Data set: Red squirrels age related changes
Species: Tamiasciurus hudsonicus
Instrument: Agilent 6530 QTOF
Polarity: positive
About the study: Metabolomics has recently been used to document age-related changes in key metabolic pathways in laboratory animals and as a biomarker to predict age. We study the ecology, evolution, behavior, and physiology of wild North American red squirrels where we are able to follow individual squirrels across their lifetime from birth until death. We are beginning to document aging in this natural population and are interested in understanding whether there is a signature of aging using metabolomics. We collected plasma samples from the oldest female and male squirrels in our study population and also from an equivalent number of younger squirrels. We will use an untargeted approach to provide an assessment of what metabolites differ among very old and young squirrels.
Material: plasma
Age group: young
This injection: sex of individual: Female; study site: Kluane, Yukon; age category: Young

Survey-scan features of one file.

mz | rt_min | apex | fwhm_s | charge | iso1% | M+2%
301.217 | 20.63 | 1.5e4 | 5 | 1 | 21 | -
163.076 | 20.63 | 4.3e3 | 8 | - | - | -
853.581 | 20.63 | 2.5e3 | 4 | 1 | 61 | -
445.295 | 20.63 | 5.5e3 | 4 | 1 | 31 | -
140.994 | 20.67 | 3.5e3 | 21 | - | - | -
319.227 | 20.68 | 3.3e3 | 10 | 1 | 28 | -
357.278 | 20.70 | 6.1e3 | 4 | 1 | 27 | -
277.183 | 20.70 | 4.2e3 | 5 | - | - | -
415.281 | 20.70 | 2.8e3 | 5 | - | - | -
398.327 | 20.71 | 2.6e3 | 5 | - | - | -
142.968 | 20.72 | 4.4e3 | 16 | - | - | -
282.279 | 20.72 | 3.6e3 | 5 | - | - | -
343.263 | 20.73 | 5.7e3 | 5 | 1 | 35 | -
289.155 | 20.73 | 8.1e3 | 4 | 1 | 15 | -
267.179 | 20.74 | 3.3e3 | 3 | - | - | -
280.164 | 20.80 | 5.4e3 | 4 | - | - | -
579.294 | 20.80 | 4.4e3 | 4 | 1 | 46 | -
397.220 | 20.80 | 4.3e3 | 5 | 1 | 23 | -
57.071 | 20.80 | 3.8e3 | 6 | - | - | -
249.183 | 20.83 | 4.2e3 | 5 | - | - | -
269.209 | 20.83 | 2.8e3 | 12 | 1 | 19 | -
211.110 | 20.86 | 4.7e3 | 5 | 1 | 18 | -
312.231 | 20.86 | 2.6e3 | 5 | - | - | -
447.350 | 20.88 | 6.9e3 | 5 | - | - | -
601.292 | 20.88 | 3.0e3 | 4 | 1 | 35 | -
271.242 | 20.88 | 2.3e3 | 4 | - | - | -
313.144 | 20.88 | 1.4e4 | 4 | 1 | 21 | -
339.251 | 20.88 | 8.3e3 | 4 | 1 | 27 | -
91.055 | 20.88 | 3.7e3 | 4 | - | - | -
251.199 | 20.89 | 2.4e3 | 6 | - | - | -
129.981 | 20.90 | 3.1e3 | 107 | - | - | -
140.961 | 20.93 | 2.5e3 | 12 | - | - | -
409.199 | 20.94 | 6.6e3 | 4 | 1 | 32 | -
291.229 | 20.94 | 4.6e3 | 6 | 1 | 31 | -
387.218 | 20.95 | 5.1e3 | 4 | 1 | 28 | -
413.217 | 20.95 | 2.7e3 | 3 | - | - | -
324.221 | 20.96 | 2.4e3 | 5 | - | - | -
149.023 | 20.97 | 1.3e4 | 5 | - | - | -
447.312 | 20.97 | 1.2e4 | 4 | 1 | 32 | 8
579.294 | 20.97 | 9.5e3 | 3 | 1 | 33 | 9
469.294 | 20.97 | 6.5e3 | 4 | 1 | 26 | 8
429.303 | 20.98 | 2.3e3 | 6 | - | - | -
179.571 | 20.98 | 2.3e3 | 4 | - | - | -
330.336 | 20.99 | 3.1e3 | 5 | 1 | 28 | -
454.295 | 21.00 | 2.4e3 | 4 | - | - | -
337.179 | 21.02 | 3.5e3 | 5 | - | - | -
143.032 | 21.02 | 2.6e3 | 40 | - | - | -
431.282 | 21.03 | 7.9e3 | 5 | 1 | 26 | -
373.273 | 21.03 | 6.3e3 | 5 | 1 | 30 | -
315.196 | 21.03 | 5.5e3 | 5 | 1 | 27 | -
355.262 | 21.03 | 2.5e3 | 4 | 1 | 31 | -
391.283 | 21.03 | 2.4e3 | 6 | 1 | 43 | -
142.972 | 21.07 | 3.3e3 | 10 | - | - | -
235.168 | 21.08 | 3.7e3 | 4 | 1 | 24 | -
385.226 | 21.08 | 3.3e3 | 3 | - | - | -
316.248 | 21.08 | 2.9e3 | 4 | - | - | -
237.153 | 21.09 | 3.8e3 | 5 | - | - | -
301.212 | 21.09 | 3.8e3 | 4 | 1 | 27 | -
261.149 | 21.10 | 3.5e3 | 3 | - | - | -
238.155 | 21.10 | 2.5e3 | 5 | - | - | -
378.242 | 21.11 | 1.1e4 | 5 | 1 | 23 | -
167.013 | 21.12 | 7.6e3 | 97 | - | - | -
372.274 | 21.12 | 2.3e3 | 4 | - | - | -
302.306 | 21.13 | 1.5e4 | 4 | 1 | 22 | -
295.173 | 21.13 | 4.8e3 | 4 | - | - | -
443.278 | 21.15 | 5.4e3 | 4 | 1 | 28 | -
343.332 | 21.15 | 5.2e3 | 6 | 1 | 25 | -
424.342 | 21.16 | 1.2e4 | 4 | 1 | 32 | 7
330.264 | 21.17 | 4.3e3 | 4 | - | - | -
337.236 | 21.17 | 3.5e3 | 16 | - | - | -
423.233 | 21.18 | 1.1e4 | 4 | 1 | 26 | -
401.265 | 21.19 | 8.3e3 | 4 | 1 | 28 | 15
445.291 | 21.20 | 3.2e3 | 4 | - | - | -
448.343 | 21.21 | 2.5e3 | 4 | - | - | -
301.216 | 21.23 | 1.4e4 | 5 | - | - | -
333.205 | 21.23 | 8.8e3 | 4 | 1 | 24 | -
253.215 | 21.23 | 7.1e3 | 5 | 1 | 21 | -
253.217 | 21.24 | 6.9e3 | 8 | 1 | 22 | 15
413.268 | 21.24 | 3.0e3 | 6 | 1 | 38 | -
271.226 | 21.25 | 2.7e3 | 8 | - | - | -
378.260 | 21.26 | 1.1e4 | 4 | 1 | 27 | -
482.311 | 21.26 | 3.3e3 | 6 | 1 | 35 | -
562.348 | 21.28 | 4.9e3 | 4 | 1 | 39 | -
540.366 | 21.28 | 6.2e3 | 5 | 1 | 31 | -
183.174 | 21.28 | 5.1e3 | 4 | 1 | 17 | -
243.196 | 21.28 | 4.8e3 | 4 | 1 | 19 | -
339.250 | 21.29 | 1.4e4 | 4 | 1 | 22 | -
357.204 | 21.29 | 9.7e3 | 4 | 1 | 24 | -
317.211 | 21.29 | 3.5e3 | 7 | - | - | -
320.255 | 21.29 | 3.0e3 | 6 | - | - | -
358.282 | 21.29 | 2.9e3 | 4 | - | - | -
309.205 | 21.30 | 1.1e4 | 4 | 1 | 18 | -
269.211 | 21.30 | 8.7e3 | 4 | 1 | 14 | -
347.251 | 21.31 | 2.3e3 | 3 | - | - | -
139.968 | 21.33 | 2.4e3 | 28 | - | - | -
371.327 | 21.34 | 4.9e3 | 4 | - | - | -
353.233 | 21.35 | 4.8e3 | 4 | 1 | 33 | -
413.269 | 21.36 | 5.2e3 | 4 | 1 | 31 | -
373.272 | 21.36 | 4.2e3 | 4 | 1 | 19 | -
372.347 | 21.38 | 1.2e4 | 5 | 1 | 33 | -
427.283 | 21.38 | 4.8e3 | 4 | 1 | 27 | 23
281.221 | 21.38 | 2.5e3 | 5 | - | - | -
116.986 | 21.40 | 6.9e3 | 112 | - | - | -
468.310 | 21.41 | 1.3e4 | 4 | 1 | 29 | 8
492.309 | 21.41 | 4.2e3 | 5 | 1 | 34 | 12
490.291 | 21.42 | 4.3e3 | 4 | 1 | 28 | -
255.232 | 21.46 | 9.3e3 | 5 | - | - | -
279.230 | 21.46 | 4.4e3 | 5 | - | - | -
370.295 | 21.47 | 1.3e4 | 4 | 1 | 30 | -
247.227 | 21.47 | 8.0e3 | 4 | 1 | 17 | -
297.240 | 21.47 | 3.4e3 | 10 | - | - | -
313.233 | 21.47 | 3.2e3 | 4 | - | - | -
320.234 | 21.47 | 2.5e3 | 3 | - | - | -
415.284 | 21.50 | 1.2e4 | 4 | 1 | 25 | -
375.289 | 21.50 | 4.2e3 | 3 | 1 | 37 | -
382.440 | 21.51 | 2.4e3 | 4 | 1 | 33 | -
421.235 | 21.52 | 8.8e3 | 4 | - | - | -
399.252 | 21.52 | 4.3e3 | 5 | - | - | -
225.185 | 21.52 | 2.9e3 | 3 | - | - | -
143.030 | 21.52 | 2.7e3 | 17 | - | - | -
249.183 | 21.53 | 3.2e3 | 12 | - | - | -
353.352 | 21.53 | 2.3e3 | 5 | - | - | -
661.357 | 21.53 | 2.3e3 | 3 | - | - | -
296.223 | 21.54 | 2.8e3 | 3 | - | - | -
405.297 | 21.54 | 2.4e3 | 4 | 1 | 31 | -
96.963 | 21.54 | 2.3e3 | 38 | - | - | -
398.363 | 21.55 | 1.5e4 | 4 | 1 | 31 | 9
493.360 | 21.55 | 3.2e3 | 3 | 1 | 35 | -
339.194 | 21.56 | 1.0e4 | 4 | 1 | 22 | -
777.404 | 21.56 | 6.3e3 | 6 | 1 | 41 | 16
561.379 | 21.56 | 4.4e3 | 6 | 1 | 34 | -
142.980 | 21.56 | 3.0e3 | 11 | - | - | -
299.202 | 21.56 | 2.5e3 | 4 | - | - | -
253.215 | 21.57 | 3.1e3 | 7 | - | - | -
293.209 | 21.58 | 1.2e4 | 4 | 1 | 21 | -
271.136 | 21.58 | 8.9e3 | 4 | - | - | -
349.235 | 21.58 | 3.8e3 | 8 | - | - | -
291.248 | 21.58 | 3.6e3 | 2 | - | - | -
387.287 | 21.58 | 2.3e3 | 4 | - | - | -
428.370 | 21.58 | 3.3e3 | 3 | - | - | -
279.231 | 21.59 | 1.1e4 | 4 | 1 | 28 | 19
455.311 | 21.59 | 6.5e3 | 5 | 1 | 32 | -
320.232 | 21.59 | 3.5e3 | 6 | - | - | -
433.330 | 21.59 | 2.8e3 | 4 | - | - | -
443.265 | 21.60 | 1.1e4 | 7 | 1 | 26 | -
317.209 | 21.60 | 7.0e3 | 7 | - | - | -
455.315 | 21.60 | 5.2e3 | 5 | 1 | 39 | -
296.226 | 21.61 | 2.3e3 | 3 | - | - | -
301.216 | 21.63 | 1.3e4 | 7 | 1 | 23 | -
416.373 | 21.63 | 8.9e3 | 4 | 1 | 27 | -
501.318 | 21.64 | 4.1e3 | 5 | 1 | 34 | -
263.199 | 21.64 | 4.0e3 | 16 | 1 | 28 | -
368.351 | 21.64 | 3.5e3 | 4 | 1 | 38 | 14
531.266 | 21.64 | 2.4e3 | 5 | - | - | -
357.262 | 21.65 | 1.1e4 | 3 | 1 | 21 | -
445.329 | 21.65 | 4.8e3 | 3 | 1 | 34 | -
287.236 | 21.65 | 4.8e3 | 4 | 1 | 26 | -
531.260 | 21.65 | 3.4e3 | 5 | - | - | -
553.248 | 21.65 | 2.6e3 | 4 | 1 | 35 | -
552.262 | 21.65 | 2.5e3 | 4 | - | - | -
503.335 | 21.66 | 1.1e4 | 4 | 1 | 33 | -
440.316 | 21.66 | 2.6e3 | 4 | - | - | -
261.619 | 21.66 | 2.5e3 | 4 | - | - | -
143.030 | 21.67 | 2.5e3 | 5 | - | - | -
320.238 | 21.67 | 2.5e3 | 5 | - | - | -
341.210 | 21.68 | 1.2e4 | 6 | 1 | 27 | -
255.232 | 21.69 | 4.2e3 | 3 | - | - | -
399.236 | 21.69 | 2.7e3 | 4 | - | - | -
359.253 | 21.69 | 2.4e3 | 5 | - | - | -
322.272 | 21.70 | 1.3e4 | 3 | - | - | -
317.210 | 21.70 | 5.9e3 | 4 | - | - | -
540.306 | 21.70 | 3.0e3 | 3 | - | - | -
357.277 | 21.71 | 1.1e4 | 3 | 1 | 31 | -
277.217 | 21.71 | 9.4e3 | 4 | 1 | 23 | -
518.325 | 21.71 | 8.3e3 | 5 | - | - | -
351.187 | 21.71 | 6.2e3 | 4 | 1 | 25 | -
313.238 | 21.71 | 4.7e3 | 4 | - | - | -
401.288 | 21.72 | 6.9e3 | 4 | - | - | -
281.221 | 21.72 | 3.7e3 | 3 | - | - | -
337.239 | 21.72 | 3.3e3 | 4 | - | - | -
309.236 | 21.72 | 3.1e3 | 3 | - | - | -
547.256 | 21.72 | 3.0e3 | 3 | - | - | -
361.247 | 21.72 | 2.7e3 | 6 | - | - | -
293.210 | 21.73 | 9.3e3 | 4 | - | - | -
351.243 | 21.73 | 2.8e3 | 4 | - | - | -
757.521 | 21.73 | 2.4e3 | 2 | - | - | -
231.133 | 21.73 | 1.1e4 | 4 | - | - | -
405.299 | 21.73 | 9.7e3 | 4 | 1 | 31 | -
851.600 | 21.73 | 5.4e3 | 3 | 1 | 62 | 20
845.612 | 21.73 | 3.8e3 | 3 | 1 | 58 | -
101.965 | 21.73 | 2.9e3 | 40 | - | - | -
503.250 | 21.73 | 2.5e3 | 4 | - | - | -
232.167 | 21.73 | 2.5e3 | 4 | - | - | -
509.314 | 21.73 | 2.3e3 | 2 | - | - | -
371.295 | 21.74 | 1.6e4 | 4 | - | - | -
389.303 | 21.74 | 1.4e4 | 4 | 1 | 32 | -
372.303 | 21.74 | 5.2e3 | 3 | - | - | -
835.606 | 21.74 | 4.3e3 | 3 | 1 | 58 | -
251.645 | 21.74 | 4.3e3 | 3 | - | - | -
140.961 | 21.74 | 3.8e3 | 53 | - | - | -
